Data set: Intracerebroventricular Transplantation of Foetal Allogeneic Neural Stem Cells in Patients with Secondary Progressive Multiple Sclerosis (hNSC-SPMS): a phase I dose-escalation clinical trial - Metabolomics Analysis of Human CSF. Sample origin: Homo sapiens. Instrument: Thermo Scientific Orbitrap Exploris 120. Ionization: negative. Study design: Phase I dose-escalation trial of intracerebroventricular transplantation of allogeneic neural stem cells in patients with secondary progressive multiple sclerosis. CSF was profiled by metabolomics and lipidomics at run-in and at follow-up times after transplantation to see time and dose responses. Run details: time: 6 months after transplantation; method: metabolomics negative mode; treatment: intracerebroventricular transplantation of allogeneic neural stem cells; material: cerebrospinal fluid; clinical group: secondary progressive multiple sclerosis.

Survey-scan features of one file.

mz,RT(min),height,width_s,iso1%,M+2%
346.974,0.77,2.8e5,7,-,-
614.929,0.77,2.6e5,6,-,-
559.463,0.77,2.2e5,6,-,-
827.921,0.77,2.1e5,4,-,-
729.887,0.77,2.1e5,5,-,-
836.860,0.77,1.9e5,4,-,-
553.988,0.77,1.8e5,3,-,-
966.959,0.77,1.7e5,5,-,-
885.878,0.77,1.7e5,2,-,-
560.909,0.77,1.6e5,4,-,-
359.998,0.77,1.5e5,3,-,-
792.902,0.77,1.3e5,1,-,-
666.942,0.77,1.1e6,7,27,-
659.952,0.77,5.1e5,4,-,-
637.921,0.77,4.7e5,6,-,-
247.985,0.77,4.3e5,8,-,-
536.948,0.77,4.0e5,6,-,-
412.946,0.77,3.5e5,8,-,-
619.930,0.77,2.7e5,6,-,-
709.892,0.77,2.6e5,5,-,-
799.910,0.77,2.2e5,4,-,-
510.980,0.77,2.1e5,7,-,-
610.916,0.77,2.1e5,6,-,-
734.928,0.77,2.1e5,3,-,-
727.939,0.77,1.9e5,5,-,-
682.916,0.77,1.9e5,3,-,-
918.863,0.77,1.7e5,4,-,-
558.932,0.77,1.5e5,4,-,-
450.923,0.77,1.4e5,2,-,-
631.433,0.77,1.3e5,1,-,-
692.939,0.78,3.5e5,6,-,-
714.865,0.78,2.6e5,6,-,-
601.911,0.78,2.1e5,5,-,-
746.900,0.78,1.7e5,2,-,-
565.951,0.78,1.7e5,2,-,-
632.862,0.78,1.5e5,3,-,-
550.946,0.78,6.5e5,6,-,-
493.994,0.78,4.9e5,7,-,-
705.926,0.78,4.3e5,5,-,-
717.907,0.78,3.8e5,3,-,-
630.932,0.78,3.7e5,6,-,-
738.913,0.78,3.5e5,6,-,-
813.906,0.78,2.0e5,3,-,-
736.896,0.78,1.9e5,3,-,-
450.944,0.78,1.8e5,5,-,-
710.968,0.78,1.7e5,3,-,-
488.938,0.78,1.6e5,3,-,-
760.885,0.78,1.5e5,3,-,-
786.922,0.79,9.2e5,6,36,-
606.970,0.79,5.5e5,6,-,-
640.964,0.79,5.4e5,6,-,-
810.883,0.79,4.7e5,6,43,-
676.905,0.79,3.8e5,5,-,-
700.954,0.79,3.3e5,6,-,-
796.867,0.79,2.7e5,6,-,-
767.934,0.79,2.4e5,6,-,-
668.977,0.79,2.4e5,4,-,-
850.876,0.79,2.4e5,5,-,-
777.897,0.79,2.3e5,3,-,-
555.918,0.79,2.1e5,6,-,-
765.918,0.79,2.1e5,4,-,-
538.020,0.79,1.9e5,4,-,-
852.892,0.79,1.8e5,2,-,-
558.455,0.79,1.8e5,4,-,-
774.921,0.79,1.7e5,2,-,-
603.928,0.79,5.0e5,6,-,-
620.968,0.79,4.2e5,6,-,-
730.896,0.79,3.6e5,6,65,-
615.908,0.79,3.2e5,6,-,-
581.914,0.79,2.8e5,6,-,-
719.924,0.79,2.8e5,6,-,-
707.943,0.79,2.7e5,7,-,-
710.899,0.79,2.7e5,6,-,-
936.912,0.79,2.7e5,6,-,-
640.936,0.79,2.2e5,4,-,-
660.932,0.79,2.2e5,3,-,-
736.924,0.79,2.0e5,5,-,-
580.468,0.79,1.9e5,1,-,-
715.038,0.79,1.8e5,1,-,-
763.965,0.79,1.7e5,2,-,-
665.427,0.79,1.6e5,2,-,-
546.980,0.79,1.6e5,1,-,-
834.844,0.79,1.5e5,3,-,-
604.429,0.79,1.3e5,2,-,-
725.895,0.79,1.2e5,2,-,-
213.086,0.79,1.2e5,4,-,-
437.968,0.79,1.1e5,3,-,-
627.976,0.79,3.8e5,6,-,-
693.946,0.79,3.6e5,6,-,-
733.940,0.79,3.4e5,6,50,-
686.938,0.79,3.1e5,6,-,-
661.970,0.79,3.0e5,6,-,-
227.101,0.79,2.0e5,4,-,-
743.886,0.79,1.9e5,2,-,-
818.899,0.79,1.9e5,2,-,-
713.914,0.79,1.9e5,5,-,-
653.446,0.79,1.8e5,4,-,-
741.956,0.79,1.8e5,2,-,-
566.470,0.79,1.6e5,2,-,-
612.922,0.79,1.6e5,2,-,-
672.435,0.79,1.4e5,4,-,-
884.899,0.79,1.3e5,2,-,-
613.891,0.79,1.2e5,2,-,-
579.967,0.80,5.7e5,6,-,-
645.936,0.80,4.0e5,6,-,-
721.958,0.80,3.1e5,6,-,-
832.897,0.80,2.7e5,5,-,-
878.870,0.80,2.6e5,6,-,-
757.901,0.80,2.0e5,2,-,-
531.957,0.80,2.0e5,6,-,-
672.912,0.80,1.9e5,2,-,-
693.918,0.80,1.8e5,2,-,-
778.935,0.80,1.8e5,4,-,-
688.973,0.80,1.5e5,2,-,-
638.919,0.80,1.5e5,3,-,-
494.949,0.80,3.3e5,7,-,-
578.929,0.80,2.2e5,3,-,-
592.449,0.80,2.2e5,4,-,-
605.004,0.80,2.0e5,4,-,-
701.933,0.80,1.9e5,4,-,-
507.927,0.80,1.9e5,3,-,-
600.913,0.80,1.7e5,7,-,-
552.990,0.80,1.4e5,2,-,-
720.893,0.80,1.4e5,2,-,-
643.984,0.80,1.3e5,1,-,-
315.972,0.80,1.2e5,3,-,-
508.965,0.81,4.6e5,7,-,-
630.960,0.81,3.1e5,7,-,-
696.932,0.81,2.7e5,6,-,-
654.921,0.81,2.7e5,7,-,-
802.896,0.81,2.6e5,6,-,-
672.970,0.81,2.2e5,4,-,-
306.981,0.81,2.0e5,2,-,-
638.890,0.81,1.6e5,3,-,-
647.884,0.81,1.5e5,1,-,-
553.901,0.81,1.6e5,3,-,-
533.905,0.81,1.6e5,1,-,-
606.883,0.81,1.3e5,2,-,-
435.952,0.81,1.1e5,1,-,-
474.941,0.82,6.4e5,8,-,-
344.958,0.82,4.9e5,7,-,-
330.943,0.82,2.4e5,8,-,-
452.938,0.82,2.2e5,8,-,-
528.913,0.82,2.1e5,2,-,-
678.882,0.82,1.7e5,1,-,-
480.933,0.82,1.6e5,2,-,-
436.907,0.82,1.6e5,3,-,-
662.851,0.82,9.9e4,2,-,-
420.933,0.82,6.6e5,3,-,-
215.033,0.82,5.7e5,1,-,-
540.913,0.82,5.2e5,8,-,-
262.955,0.82,4.9e5,8,-,-
604.867,0.82,3.1e5,2,-,-
302.948,0.82,3.1e5,4,-,-
490.915,0.82,2.1e5,2,-,-
450.923,0.82,2.1e5,2,-,-
406.917,0.82,2.0e5,2,-,-
173.009,0.82,1.7e5,1,-,-
142.975,0.82,1.6e5,5,-,-
518.910,0.82,1.4e5,5,-,-
556.887,0.82,1.3e5,1,-,-
558.903,0.82,1.3e5,2,-,-
672.854,0.82,1.2e5,2,-,-
620.840,0.82,1.1e5,2,-,-
816.795,0.82,1.1e5,2,-,-
175.025,0.82,1.0e5,5,-,-
145.062,0.82,9.0e4,6,-,-
196.983,0.82,8.3e4,2,-,-
548.900,0.82,6.9e4,1,-,-
392.938,0.83,8.7e5,2,-,-
338.930,0.83,7.1e5,3,-,-
458.910,0.83,6.7e5,2,8,-
564.874,0.83,4.8e5,2,-,-
460.925,0.83,4.4e5,2,-,-
526.897,0.83,3.4e5,3,-,-
226.996,0.83,2.8e5,1,-,-
248.939,0.83,2.5e5,9,-,-
670.839,0.83,2.4e5,2,-,-
217.030,0.83,2.2e5,1,-,-
550.858,0.83,2.0e5,2,-,-
566.890,0.83,2.0e5,5,-,-
370.935,0.83,2.0e5,3,-,-
484.887,0.83,1.9e5,2,-,-
94.981,0.83,1.9e5,6,-,-
288.932,0.83,1.8e5,2,-,-
652.789,0.83,1.7e5,1,-,-
710.831,0.83,1.6e5,2,-,-
324.914,0.83,1.6e5,2,-,-
656.823,0.83,1.5e5,1,-,-
104.954,0.83,1.4e5,3,-,-
73.030,0.83,1.2e5,67,-,-
776.803,0.83,1.2e5,1,-,-
500.861,0.83,1.1e5,1,-,-
686.812,0.83,1.1e5,1,-,-
734.735,0.83,1.0e5,2,-,-
574.819,0.83,9.9e4,2,-,-
114.980,0.83,9.6e4,3,-,-
490.936,0.83,9.6e4,1,-,-
138.999,0.83,9.4e4,4,-,-
582.864,0.83,9.3e4,1,-,-
460.868,0.83,8.9e4,2,-,-
792.834,0.83,8.0e4,1,-,-
398.930,0.83,7.9e4,1,-,-
792.777,0.83,7.9e4,1,-,-
352.945,0.83,1.2e6,3,8,-
272.958,0.83,1.0e6,4,-,-
378.922,0.83,4.9e5,3,-,-
416.899,0.83,4.8e5,3,-,-
256.927,0.83,4.7e5,3,-,-
188.939,0.83,4.0e5,4,-,-
244.963,0.83,3.9e5,4,-,-
498.902,0.83,3.8e5,3,-,-
444.894,0.83,3.3e5,2,-,-
588.835,0.83,3.2e5,2,-,-
173.104,0.83,2.9e5,4,-,-
612.797,0.83,2.8e5,2,-,-
522.864,0.83,2.8e5,2,-,-
368.919,0.83,2.5e5,3,-,-
294.904,0.83,2.4e5,3,-,-
258.942,0.83,2.4e5,3,-,-
628.828,0.83,2.2e5,2,-,-
546.825,0.83,2.2e5,2,-,-
718.761,0.83,2.0e5,1,-,-
734.793,0.83,1.8e5,2,-,-
506.832,0.83,1.8e5,2,-,-
824.725,0.83,1.8e5,2,-,-
694.800,0.83,1.6e5,2,-,-
440.860,0.83,1.5e5,2,-,-
604.810,0.83,1.4e5,2,-,-
206.950,0.83,1.4e5,3,-,-
580.848,0.83,1.4e5,2,-,-
508.848,0.83,1.3e5,1,-,-
354.904,0.83,1.3e5,3,-,-
272.901,0.83,1.3e5,2,-,-
538.837,0.83,1.2e5,2,-,-
750.766,0.83,1.2e5,1,-,-
312.914,0.83,1.1e5,3,-,-
514.876,0.83,1.1e5,2,-,-
287.977,0.83,1.1e5,3,-,-
468.855,0.83,1.0e5,2,-,-
590.851,0.83,1.0e5,2,-,-
430.878,0.83,9.3e4,1,-,-
840.699,0.83,9.1e4,1,-,-
312.893,0.83,8.8e4,1,-,-
710.774,0.83,7.5e4,2,-,-
930.688,0.83,7.2e4,2,-,-
816.738,0.83,7.1e4,1,-,-
522.806,0.83,6.8e4,2,-,-
562.799,0.83,6.7e4,2,-,-
270.942,0.83,1.3e6,4,-,-
310.935,0.83,1.0e6,3,-,-
190.955,0.83,9.9e5,4,-,-
228.932,0.83,9.1e5,4,-,-
376.907,0.83,7.0e5,3,-,-
334.896,0.83,4.2e5,3,-,-
220.945,0.83,3.8e5,4,-,-
482.871,0.83,3.6e5,2,-,-
326.909,0.83,2.3e5,3,-,-
362.891,0.83,2.1e5,3,-,-
474.884,0.83,1.7e5,3,-,-
402.884,0.83,1.7e5,2,-,-
476.899,0.83,1.3e5,2,-,-
498.845,0.83,1.2e5,2,-,-
758.753,0.83,1.2e5,2,-,-
446.910,0.83,1.1e5,2,-,-
628.771,0.83,1.1e5,1,-,-
800.763,0.83,1.0e5,1,-,-
154.062,0.83,9.2e4,2,-,-
364.907,0.83,8.8e4,2,-,-
644.802,0.83,8.0e4,2,-,-
456.834,0.83,7.8e4,2,-,-
330.917,0.83,7.4e4,3,-,-
516.868,0.83,6.6e4,2,-,-
408.912,0.84,1.8e5,3,-,-
230.948,0.84,1.5e5,3,-,-
140.978,0.84,1.5e5,4,-,-
206.929,0.84,1.5e5,4,-,-
432.873,0.84,1.4e5,2,-,-
144.975,0.84,1.3e5,4,-,-
344.932,0.84,1.2e5,4,-,-
350.870,0.84,1.1e5,3,-,-
434.865,0.84,1.0e5,3,-,-
168.973,0.84,9.8e4,5,-,-
474.858,0.84,8.6e4,2,-,-
162.960,0.84,1.2e6,4,-,-
400.868,0.84,3.6e5,2,-,-
296.919,0.84,3.4e5,3,-,-
268.924,0.84,3.1e5,3,-,-
286.916,0.84,2.7e5,4,-,-
262.929,0.84,2.3e5,4,-,-
244.906,0.84,2.1e5,4,-,-
392.881,0.84,1.7e5,3,-,-
328.901,0.84,1.5e5,3,-,-
286.891,0.84,1.4e5,3,-,-
368.893,0.84,1.3e5,3,-,-
208.921,0.84,1.2e5,4,-,-
450.897,0.84,9.7e4,2,-,-
182.923,0.84,8.6e4,4,-,-
248.914,0.84,8.3e4,4,-,-
94.925,0.84,8.2e4,20,-,-
222.937,0.85,3.5e5,5,-,-
180.926,0.85,2.4e5,5,-,-
122.968,0.85,2.0e5,4,-,-
74.962,0.85,1.7e5,12,-,-
304.940,0.85,1.6e5,4,-,-
92.928,0.85,1.2e5,15,-,-
178.934,0.85,1.2e5,5,-,-
410.904,0.85,1.0e5,3,-,-
184.968,0.85,9.2e4,4,-,-
150.962,0.85,9.0e4,4,-,-
246.898,0.85,8.5e4,4,-,-
220.919,0.85,7.1e4,4,-,-
224.934,0.85,1.1e5,5,-,-
264.926,0.85,7.6e4,4,-,-
156.965,0.86,8.2e4,6,-,-
352.862,0.86,8.1e4,3,-,-
96.970,0.87,1.4e5,45,-,-
180.067,0.89,1.4e6,1,8,-
151.026,0.89,4.5e5,1,-,-
262.070,0.89,1.5e5,1,-,-
248.054,0.89,1.0e5,1,-,-
202.049,0.89,9.2e4,1,-,-
243.062,0.89,6.2e5,1,8,-
279.039,0.89,2.3e5,1,-,-
136.892,0.89,2.3e5,4,-,-
135.031,0.89,2.0e5,1,-,-
173.987,0.89,1.3e5,1,-,-
131.071,0.89,1.3e5,2,-,-
162.893,0.89,7.7e4,50,-,-
212.090,0.90,3.0e5,2,10,-
170.080,0.90,1.9e5,1,-,-
252.083,0.90,7.2e4,1,-,-
198.075,0.90,1.8e5,2,-,-
188.046,0.90,6.4e4,2,-,-
135.895,0.91,8.7e4,19,-,-
134.895,0.92,7.3e5,20,-,-
194.906,0.96,5.8e5,15,-,-
195.906,0.96,8.4e4,15,-,-
121.030,0.98,7.2e4,24,-,-
136.892,0.99,2.4e5,17,-,-
172.994,1.06,1.4e5,6,-,-
129.056,1.07,4.2e5,9,7,-
96.960,1.07,1.9e5,15,-,-
92.928,1.07,1.2e5,38,-,-
91.022,1.09,7.3e4,2,-,-
74.025,1.11,1.5e5,20,-,-
91.022,1.12,7.0e4,2,-,-
96.960,1.13,2.0e5,8,-,-
83.025,1.15,4.4e5,52,-,-
68.014,1.15,1.7e5,44,-,-
98.025,1.15,1.5e5,25,-,-
109.041,1.15,7.6e4,27,-,-
91.022,1.15,6.8e4,3,-,-
84.991,1.17,1.5e5,6,-,-
75.009,1.17,1.8e5,17,-,-
74.025,1.18,1.6e5,9,-,-
94.925,1.18,7.9e4,22,-,-
164.072,1.19,8.7e5,14,11,-
177.968,1.24,1.4e5,15,-,-
132.923,1.24,6.5e4,49,-,-
117.004,1.25,6.7e4,21,-,-
176.981,1.26,8.7e4,31,-,-
203.030,1.27,1.3e5,36,-,-
86.025,1.27,7.7e4,56,-,-
97.041,1.27,6.4e4,56,-,-
102.957,1.28,9.2e4,1,-,-
283.029,1.28,2.7e5,24,-,-
343.037,1.28,1.1e5,19,-,-
96.960,1.29,2.0e5,5,-,-
287.011,1.29,1.5e5,24,-,-
161.013,1.29,6.6e4,26,-,-
301.027,1.30,1.4e5,21,-,-
241.056,1.30,8.5e4,60,-,-
188.011,1.30,4.9e5,15,-,-
98.025,1.31,1.7e5,35,-,-
114.934,1.31,1.2e5,51,-,-
144.999,1.32,2.0e5,24,-,-
160.016,1.33,6.3e4,25,-,-
203.023,1.33,8.3e5,37,-,-
102.957,1.34,1.0e5,21,-,-
189.014,1.34,7.8e4,36,-,-
202.026,1.35,6.3e5,37,-,-
159.015,1.35,4.6e5,33,-,-
158.979,1.35,1.7e5,12,-,-
189.007,1.36,5.2e5,37,-,-
236.992,1.36,2.2e5,30,-,-
315.006,1.36,7.0e4,26,-,-
126.965,1.37,3.9e5,12,-,-
188.986,1.38,8.6e4,4,-,-
75.009,1.39,1.9e5,8,-,-
329.022,1.40,1.1e5,20,31,-
272.995,1.40,9.0e4,34,-,-
96.960,1.40,1.8e5,3,-,-
222.977,1.42,1.5e5,31,-,-
158.979,1.42,1.3e5,2,-,-
96.960,1.43,1.7e5,2,-,-
91.022,1.49,6.4e4,6,-,-
75.009,1.50,2.0e5,7,-,-
134.895,1.51,1.3e5,7,-,-
115.051,1.51,8.1e4,65,-,-
